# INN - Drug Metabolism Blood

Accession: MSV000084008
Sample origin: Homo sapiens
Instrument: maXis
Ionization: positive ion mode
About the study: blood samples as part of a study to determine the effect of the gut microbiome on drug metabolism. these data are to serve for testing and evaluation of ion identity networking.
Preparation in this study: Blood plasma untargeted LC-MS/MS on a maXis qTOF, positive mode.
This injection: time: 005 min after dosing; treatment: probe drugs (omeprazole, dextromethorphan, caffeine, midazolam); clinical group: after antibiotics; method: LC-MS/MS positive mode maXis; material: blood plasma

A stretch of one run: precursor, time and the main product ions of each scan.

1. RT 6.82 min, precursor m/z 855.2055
peak_list <- data.frame(mz = c(162.9706, 283.0489, 299.0611, 355.0664, 356.0668, 357.0632, 371.1019, 381.1740, 400.8245, 431.0899, 446.1294, 660.9653, 705.9963, 855.2051),
  h = c(6, 6, 9, 16, 11, 8, 11, 6, 5, 8, 6, 6, 6, 100))

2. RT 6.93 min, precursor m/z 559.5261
peak_list <- data.frame(mz = c(80.9521, 116.9641, 155.0336, 202.8800, 226.9475, 244.8493, 267.0092, 291.9261, 330.8305, 333.1487, 419.0701, 448.1466, 517.2060, 522.1609),
  h = c(60, 58, 58, 62, 100, 92, 62, 58, 68, 66, 58, 70, 76, 82))

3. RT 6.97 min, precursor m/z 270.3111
peak_list <- data.frame(mz = c(80.9505, 111.1154, 116.9689, 164.0340, 174.9282, 186.2206, 187.9913, 190.8945, 196.0536, 213.0115, 254.2501),
  h = c(25, 50, 50, 42, 44, 100, 67, 50, 52, 48, 55))

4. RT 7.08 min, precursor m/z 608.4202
peak_list <- data.frame(mz = c(164.9230, 190.9048, 226.9438, 232.9631, 264.9887, 317.8592, 345.9318, 363.2225, 410.8711, 433.0262, 434.3775, 436.0762, 606.6755, 608.4188),
  h = c(11, 28, 11, 12, 15, 13, 12, 11, 12, 10, 15, 11, 11, 100))

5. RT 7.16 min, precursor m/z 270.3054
peak_list <- data.frame(mz = c(80.9505, 151.0839, 186.2212, 213.0171, 230.1394, 239.0957, 268.7795),
  h = c(26, 26, 100, 22, 43, 28, 36))

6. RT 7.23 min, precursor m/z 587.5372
peak_list <- data.frame(mz = c(180.1353, 196.8659, 216.9225, 218.9332, 235.2329, 286.8495, 302.0209, 352.6781, 358.9161, 411.1577, 412.9619, 423.2096, 473.4179, 473.8788),
  h = c(51, 100, 53, 51, 82, 63, 53, 51, 53, 51, 63, 71, 76, 51))

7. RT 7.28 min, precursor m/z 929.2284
peak_list <- data.frame(mz = c(174.0419, 266.9994, 299.0590, 311.2271, 330.1702, 371.0972, 372.0969, 374.1200, 407.8735, 445.1157, 493.9251, 498.8997, 587.5889, 929.2169),
  h = c(19, 30, 19, 16, 22, 20, 18, 18, 18, 33, 19, 17, 17, 100))

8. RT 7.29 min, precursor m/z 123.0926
peak_list <- data.frame(mz = c(83.0595, 123.0934),
  h = c(15, 100))

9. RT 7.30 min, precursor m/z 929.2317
peak_list <- data.frame(mz = c(170.9617, 216.9217, 247.1570, 254.8203, 258.9102, 267.0003, 297.0789, 299.1310, 383.8328, 429.0806, 445.1192, 533.7490, 586.7201, 929.2214),
  h = c(10, 23, 14, 12, 9, 8, 9, 10, 11, 11, 17, 9, 10, 100))

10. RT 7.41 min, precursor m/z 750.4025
peak_list <- data.frame(mz = c(158.9631, 159.9680, 200.9547, 216.9210, 226.9543, 315.0645, 505.1885, 653.3093, 668.5690, 709.3842, 710.3766, 711.3608, 712.3914, 748.4728),
  h = c(16, 11, 16, 17, 28, 11, 11, 11, 11, 100, 41, 40, 14, 17))

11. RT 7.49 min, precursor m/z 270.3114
peak_list <- data.frame(mz = c(128.9642, 139.9817, 158.1915, 186.2154, 214.1353, 236.8781, 247.9211, 254.2476, 255.2456),
  h = c(35, 30, 42, 44, 44, 36, 39, 100, 69))

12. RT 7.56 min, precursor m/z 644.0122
peak_list <- data.frame(mz = c(220.9067, 258.9500, 262.9292, 290.2162, 319.8778, 380.2582, 431.7632, 507.2385, 532.6420, 546.7014, 577.7157, 612.5999, 642.4351, 644.0102),
  h = c(7, 9, 7, 8, 7, 10, 8, 8, 7, 7, 7, 7, 8, 100))
